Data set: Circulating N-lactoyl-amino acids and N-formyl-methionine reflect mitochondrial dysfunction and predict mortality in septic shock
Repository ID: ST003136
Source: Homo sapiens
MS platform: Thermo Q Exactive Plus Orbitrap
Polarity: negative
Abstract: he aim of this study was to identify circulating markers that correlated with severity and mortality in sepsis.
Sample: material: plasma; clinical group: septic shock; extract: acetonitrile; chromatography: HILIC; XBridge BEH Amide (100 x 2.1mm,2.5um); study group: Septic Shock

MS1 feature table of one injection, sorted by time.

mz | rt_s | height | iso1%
532.924 | 328 | 1.5e5 | -
980.740 | 328 | 1.3e5 | -
412.908 | 328 | 1.3e5 | -
534.884 | 328 | 1.1e5 | -
435.904 | 328 | 1.1e5 | -
356.923 | 328 | 9.6e4 | -
340.927 | 328 | 9.2e4 | -
177.128 | 328 | 7.8e4 | -
314.931 | 328 | 6.8e4 | -
258.945 | 328 | 6.6e4 | -
436.947 | 328 | 6.2e4 | -
588.834 | 330 | 8.5e5 | 14
90.046 | 330 | 5.8e5 | -
97.977 | 330 | 4.6e5 | -
256.947 | 330 | 3.1e5 | -
882.765 | 330 | 2.1e5 | -
290.088 | 330 | 1.7e5 | -
606.863 | 330 | 1.6e5 | -
531.883 | 330 | 1.5e5 | -
844.828 | 330 | 1.1e5 | -
644.800 | 330 | 1.1e5 | -
690.809 | 330 | 1.1e5 | -
742.777 | 330 | 7.7e4 | -
101.061 | 331 | 9.9e5 | -
156.982 | 331 | 9.2e5 | -
678.912 | 331 | 4.7e5 | -
538.925 | 331 | 3.7e5 | -
187.109 | 331 | 2.5e5 | -
582.914 | 331 | 2.1e5 | -
718.847 | 331 | 1.9e5 | -
293.919 | 331 | 1.0e5 | -
391.896 | 331 | 8.7e4 | -
201.017 | 331 | 7.6e4 | -
326.006 | 331 | 7.4e4 | -
592.830 | 331 | 7.1e4 | -
414.008 | 332 | 1.1e6 | -
277.134 | 332 | 1.1e6 | -
173.053 | 332 | 1.0e6 | -
342.971 | 332 | 9.7e5 | -
319.041 | 332 | 9.2e5 | -
440.948 | 332 | 8.0e5 | -
172.012 | 332 | 7.6e5 | -
316.031 | 332 | 6.9e5 | -
514.995 | 332 | 6.8e5 | -
191.007 | 332 | 6.0e5 | -
511.985 | 332 | 5.2e5 | -
582.934 | 332 | 4.8e5 | -
147.017 | 332 | 4.7e5 | -
289.002 | 332 | 4.5e5 | -
156.980 | 332 | 4.4e5 | -
383.969 | 332 | 4.1e5 | -
577.926 | 332 | 4.1e5 | -
92.048 | 332 | 3.9e5 | -
175.012 | 332 | 3.8e5 | -
170.033 | 332 | 3.5e5 | -
326.940 | 332 | 3.5e5 | -
481.947 | 332 | 3.4e5 | -
170.043 | 332 | 3.1e5 | -
169.002 | 332 | 3.1e5 | -
156.968 | 332 | 3.1e5 | -
274.124 | 332 | 3.0e5 | -
437.938 | 332 | 2.9e5 | -
244.994 | 332 | 2.9e5 | -
339.961 | 332 | 2.6e5 | -
344.969 | 332 | 2.3e5 | -
219.038 | 332 | 2.2e5 | -
424.917 | 332 | 2.2e5 | -
172.002 | 332 | 1.7e5 | -
484.938 | 332 | 1.7e5 | -
375.008 | 332 | 1.6e5 | -
219.051 | 332 | 1.4e5 | -
522.894 | 332 | 1.3e5 | -
144.007 | 332 | 1.2e5 | -
285.992 | 332 | 1.2e5 | -
323.930 | 332 | 1.2e5 | -
288.984 | 332 | 1.1e5 | -
276.131 | 332 | 1.0e5 | -
119.045 | 332 | 1.0e5 | -
411.015 | 332 | 8.7e4 | -
510.884 | 332 | 7.8e4 | -
129.092 | 332 | 7.8e4 | -
313.936 | 332 | 6.7e4 | -
521.970 | 333 | 8.2e5 | -
456.030 | 333 | 8.0e5 | -
358.053 | 333 | 7.8e5 | -
157.058 | 333 | 6.9e5 | -
262.074 | 333 | 6.3e5 | -
268.104 | 333 | 6.2e5 | -
197.104 | 333 | 5.4e5 | -
296.901 | 333 | 4.3e5 | -
157.013 | 333 | 4.2e5 | -
619.947 | 333 | 3.0e5 | -
116.978 | 333 | 2.5e5 | -
355.043 | 333 | 2.1e5 | -
89.038 | 333 | 1.9e5 | -
156.975 | 333 | 1.6e5 | -
139.994 | 333 | 1.5e5 | -
222.048 | 333 | 1.4e5 | -
559.926 | 333 | 1.1e5 | -
365.135 | 333 | 1.1e5 | -
373.059 | 333 | 9.9e4 | -
386.961 | 333 | 9.7e4 | -
213.039 | 333 | 9.3e4 | -
191.020 | 333 | 9.1e4 | -
265.995 | 334 | 1.1e6 | -
119.017 | 334 | 8.4e5 | -
112.052 | 334 | 7.9e5 | -
156.926 | 334 | 7.7e5 | -
363.972 | 334 | 7.2e5 | -
211.024 | 334 | 5.9e5 | -
168.078 | 334 | 5.5e5 | -
230.018 | 334 | 5.0e5 | -
425.992 | 334 | 3.9e5 | -
461.949 | 334 | 3.6e5 | -
131.059 | 334 | 2.6e5 | -
328.014 | 334 | 2.5e5 | -
214.023 | 334 | 2.4e5 | -
229.036 | 334 | 2.4e5 | -
266.055 | 334 | 2.0e5 | -
295.906 | 334 | 1.5e5 | -
157.123 | 334 | 1.5e5 | -
365.970 | 334 | 1.4e5 | -
463.928 | 334 | 1.3e5 | -
122.960 | 334 | 1.1e5 | -
492.836 | 334 | 7.6e4 | -
90.010 | 334 | 7.3e4 | -
316.145 | 335 | 7.9e5 | -
156.923 | 335 | 2.6e5 | -
371.119 | 335 | 2.6e5 | -
265.075 | 335 | 1.1e5 | -
244.113 | 335 | 1.1e5 | -
139.000 | 335 | 9.2e4 | -
267.090 | 335 | 7.8e4 | -
179.038 | 336 | 8.6e5 | -
311.098 | 336 | 5.0e5 | -
278.081 | 336 | 4.2e5 | -
196.926 | 336 | 2.1e5 | -
350.869 | 336 | 2.1e5 | -
144.067 | 336 | 8.5e4 | -
352.868 | 336 | 6.1e4 | -
546.823 | 336 | 5.1e4 | -
147.947 | 336 | 5.0e4 | -
173.093 | 338 | 8.3e5 | -
248.065 | 338 | 8.1e5 | -
182.032 | 338 | 7.5e5 | -
94.981 | 338 | 5.8e5 | -
193.035 | 338 | 4.8e5 | -
155.046 | 338 | 4.5e5 | -
252.892 | 338 | 4.2e5 | -
160.949 | 338 | 2.7e5 | -
286.060 | 338 | 2.5e5 | -
150.023 | 338 | 1.3e5 | -
96.009 | 338 | 1.3e5 | -
296.882 | 338 | 1.3e5 | -
448.847 | 338 | 1.2e5 | -
394.859 | 338 | 1.1e5 | -
147.030 | 338 | 1.1e5 | -
106.041 | 338 | 7.1e4 | -
132.030 | 338 | 6.7e4 | -
97.965 | 338 | 6.3e4 | -
170.057 | 338 | 4.7e4 | -
166.984 | 338 | 3.9e4 | -
199.001 | 339 | 8.8e5 | -
327.153 | 339 | 6.3e5 | -
318.096 | 339 | 5.6e5 | -
212.160 | 339 | 4.7e5 | -
203.104 | 339 | 4.1e5 | -
116.960 | 339 | 3.7e5 | -
236.861 | 339 | 3.6e5 | -
105.019 | 339 | 2.6e5 | -
287.076 | 339 | 2.0e5 | -
129.019 | 339 | 1.9e5 | -
95.986 | 339 | 1.7e5 | -
334.838 | 339 | 1.6e5 | -
227.104 | 339 | 1.3e5 | -
109.041 | 339 | 1.0e5 | -
254.891 | 339 | 7.7e4 | -
238.859 | 339 | 7.1e4 | -
234.976 | 339 | 6.0e4 | -
87.020 | 339 | 5.0e4 | -
141.955 | 339 | 5.0e4 | -
72.009 | 340 | 1.1e6 | -
101.061 | 340 | 1.0e6 | -
117.019 | 340 | 5.6e5 | -
72.993 | 340 | 3.0e5 | -
93.010 | 340 | 1.5e5 | -
72.970 | 340 | 8.8e4 | -
293.176 | 340 | 6.7e4 | -
294.960 | 341 | 2.9e5 | -
191.056 | 341 | 1.2e5 | -
278.986 | 342 | 1.1e6 | -
209.054 | 342 | 6.8e5 | -
116.972 | 343 | 7.6e5 | -
590.968 | 343 | 6.7e5 | -
754.973 | 343 | 4.7e5 | -
171.028 | 343 | 4.5e5 | -
337.060 | 343 | 4.4e5 | -
255.056 | 343 | 4.0e5 | -
501.066 | 343 | 2.6e5 | -
97.027 | 343 | 1.5e5 | -
140.997 | 345 | 1.1e6 | -
209.004 | 345 | 9.6e5 | -
455.014 | 345 | 8.8e5 | -
127.997 | 345 | 7.8e5 | -
730.049 | 345 | 5.9e5 | -
360.026 | 345 | 4.9e5 | -
118.969 | 345 | 4.0e5 | -
836.976 | 345 | 3.8e5 | -
895.018 | 345 | 3.2e5 | -
196.020 | 345 | 2.8e5 | -
198.027 | 345 | 2.6e5 | -
416.052 | 345 | 2.3e5 | -
650.053 | 346 | 8.7e5 | -
648.047 | 346 | 8.1e5 | -
305.047 | 346 | 7.0e5 | -
732.056 | 346 | 4.4e5 | -
387.060 | 346 | 4.1e5 | -
442.029 | 346 | 3.8e5 | -
223.130 | 346 | 3.4e5 | -
362.981 | 346 | 2.9e5 | -
590.005 | 346 | 2.8e5 | -
223.038 | 346 | 2.6e5 | -
524.033 | 346 | 2.5e5 | -
70.339 | 346 | 2.2e5 | -
418.011 | 346 | 2.0e5 | -
453.017 | 346 | 1.9e5 | -
944.005 | 346 | 1.7e5 | -
304.842 | 347 | 3.6e5 | -
645.016 | 347 | 2.7e5 | -
334.049 | 347 | 2.3e5 | -
73.002 | 347 | 2.2e5 | -
961.047 | 348 | 8.4e5 | -
468.995 | 348 | 6.4e5 | -
76.257 | 348 | 4.7e5 | -
850.023 | 348 | 4.3e5 | -
128.005 | 348 | 3.0e5 | -
897.508 | 348 | 2.9e5 | -
280.978 | 348 | 2.5e5 | -
345.026 | 348 | 2.4e5 | -
371.015 | 348 | 2.3e5 | -
82.114 | 348 | 1.8e5 | -
70.451 | 348 | 1.7e5 | -
698.024 | 348 | 1.7e5 | -
691.194 | 348 | 1.6e5 | -
441.060 | 349 | 9.0e5 | -
780.000 | 349 | 8.5e5 | 51
768.021 | 349 | 6.0e5 | -
523.063 | 349 | 4.9e5 | -
799.047 | 349 | 3.8e5 | -
727.521 | 349 | 3.6e5 | -
619.020 | 349 | 2.8e5 | -
686.519 | 349 | 2.0e5 | -
141.034 | 350 | 1.1e6 | -
70.340 | 350 | 8.9e5 | -
627.975 | 350 | 6.5e5 | -
880.047 | 350 | 6.4e5 | -
537.017 | 350 | 5.7e5 | -
739.502 | 350 | 5.3e5 | -
304.847 | 350 | 5.3e5 | -
809.022 | 350 | 5.1e5 | 54
873.984 | 350 | 4.7e5 | -
862.003 | 350 | 4.6e5 | 72
79.451 | 350 | 4.5e5 | -
222.910 | 350 | 3.9e5 | -
469.001 | 350 | 3.6e5 | -
669.479 | 350 | 3.4e5 | -
891.025 | 350 | 3.3e5 | -
838.043 | 350 | 3.1e5 | 58
986.012 | 350 | 3.0e5 | -
554.040 | 350 | 2.8e5 | -
932.025 | 350 | 2.6e5 | -
676.993 | 350 | 1.7e5 | -
108.007 | 350 | 1.6e5 | -
71.163 | 350 | 1.2e5 | -
483.133 | 352 | 9.9e5 | -
387.006 | 352 | 8.0e5 | -
121.044 | 352 | 5.4e5 | -
534.017 | 352 | 4.9e5 | -
821.505 | 352 | 2.8e5 | -
511.027 | 352 | 1.9e5 | -
955.987 | 352 | 1.8e5 | -
495.056 | 353 | 8.7e5 | -
661.041 | 353 | 5.2e5 | -
126.006 | 353 | 1.8e5 | -
756.040 | 353 | 1.7e5 | -
833.486 | 353 | 1.6e5 | -
413.053 | 354 | 1.1e6 | -
128.035 | 354 | 9.3e5 | -
210.050 | 354 | 7.5e5 | -
801.087 | 354 | 7.1e5 | -
579.038 | 354 | 3.1e5 | -
228.063 | 354 | 2.9e5 | -
743.045 | 355 | 4.5e5 | -
226.027 | 355 | 2.3e5 | -
140.109 | 356 | 4.5e5 | -
106.986 | 356 | 3.5e5 | -
318.068 | 356 | 3.5e5 | -
258.047 | 356 | 3.3e5 | -
79.451 | 356 | 3.0e5 | -
616.019 | 356 | 2.8e5 | -
400.071 | 356 | 2.0e5 | -
70.340 | 357 | 5.8e5 | -
340.050 | 357 | 2.6e5 | -
126.017 | 357 | 1.8e5 | -
176.044 | 357 | 1.7e5 | -
879.546 | 357 | 1.3e5 | -
350.045 | 358 | 1.1e6 | -
268.042 | 358 | 1.1e6 | -
517.060 | 358 | 9.2e5 | -
432.048 | 358 | 9.2e5 | -
141.041 | 358 | 8.3e5 | -
599.064 | 358 | 6.5e5 | -
514.051 | 358 | 6.3e5 | -
211.030 | 358 | 4.4e5 | -
223.132 | 358 | 3.1e5 | -
304.842 | 358 | 3.0e5 | -
234.070 | 358 | 2.2e5 | -
375.036 | 358 | 1.3e5 | -
377.055 | 360 | 6.0e5 | -
459.059 | 360 | 4.0e5 | -
681.067 | 360 | 3.2e5 | -
541.062 | 360 | 2.8e5 | -
113.036 | 360 | 2.5e5 | -
142.014 | 360 | 2.2e5 | -
295.052 | 361 | 7.8e5 | -
140.897 | 361 | 2.3e5 | -
114.020 | 361 | 2.1e5 | -
172.033 | 361 | 2.1e5 | -
546.475 | 361 | 1.5e5 | -
272.013 | 361 | 1.4e5 | -
140.904 | 362 | 2.6e5 | -
292.003 | 362 | 1.4e5 | -
115.040 | 362 | 1.3e5 | -
275.038 | 363 | 8.1e5 | -
141.029 | 363 | 7.6e5 | -
319.052 | 363 | 6.8e5 | -
71.014 | 363 | 1.8e5 | -
329.987 | 364 | 2.2e5 | -
280.979 | 364 | 1.7e5 | -
250.031 | 365 | 1.0e6 | -
141.075 | 365 | 9.1e5 | -
168.028 | 365 | 8.4e5 | -
802.953 | 365 | 2.2e5 | -
182.013 | 366 | 1.1e6 | -
127.997 | 366 | 6.6e5 | -
174.088 | 366 | 4.1e5 | -
286.973 | 366 | 2.7e5 | -
140.987 | 366 | 2.7e5 | -
247.985 | 366 | 2.2e5 | -
565.969 | 366 | 2.0e5 | -
142.996 | 368 | 1.0e6 | -
721.959 | 368 | 5.0e5 | -
81.991 | 368 | 3.4e5 | -
131.035 | 368 | 2.2e5 | -
236.015 | 368 | 1.5e5 | -
96.009 | 368 | 1.4e5 | -
782.958 | 368 | 1.4e5 | -
264.016 | 369 | 1.0e6 | 28
141.063 | 369 | 3.0e5 | -
950.927 | 369 | 2.4e5 | -
354.016 | 369 | 2.3e5 | -
504.971 | 369 | 2.3e5 | -
132.030 | 369 | 1.8e5 | -
428.022 | 370 | 1.1e6 | -
680.958 | 370 | 8.4e5 | -
411.991 | 370 | 6.9e5 | -
450.980 | 370 | 6.7e5 | -
141.042 | 370 | 5.2e5 | -
141.934 | 370 | 5.2e5 | -
575.496 | 370 | 5.0e5 | -
545.973 | 370 | 4.5e5 | -
792.483 | 370 | 4.5e5 | -
223.035 | 370 | 4.3e5 | -
155.033 | 370 | 3.9e5 | -
616.996 | 370 | 3.8e5 | -
222.909 | 370 | 3.3e5 | -
304.995 | 370 | 2.7e5 | -
845.465 | 370 | 2.7e5 | -
770.978 | 370 | 2.5e5 | -
891.526 | 370 | 2.1e5 | -
108.007 | 370 | 1.8e5 | -
101.011 | 370 | 1.7e5 | -
331.000 | 370 | 1.7e5 | -
452.014 | 371 | 1.1e6 | -
586.974 | 371 | 7.5e5 | -
635.992 | 371 | 4.9e5 | -
967.966 | 371 | 3.3e5 | -
223.132 | 371 | 3.0e5 | -
763.964 | 371 | 2.8e5 | -
856.945 | 371 | 2.2e5 | -
686.018 | 372 | 5.2e5 | -
553.988 | 372 | 5.2e5 | -
390.034 | 372 | 4.3e5 | -
100.010 | 372 | 4.2e5 | -
308.031 | 372 | 4.1e5 | -
606.971 | 372 | 3.6e5 | -
305.052 | 372 | 3.5e5 | -
673.029 | 372 | 3.2e5 | -
97.027 | 372 | 3.1e5 | -
966.959 | 372 | 2.5e5 | -
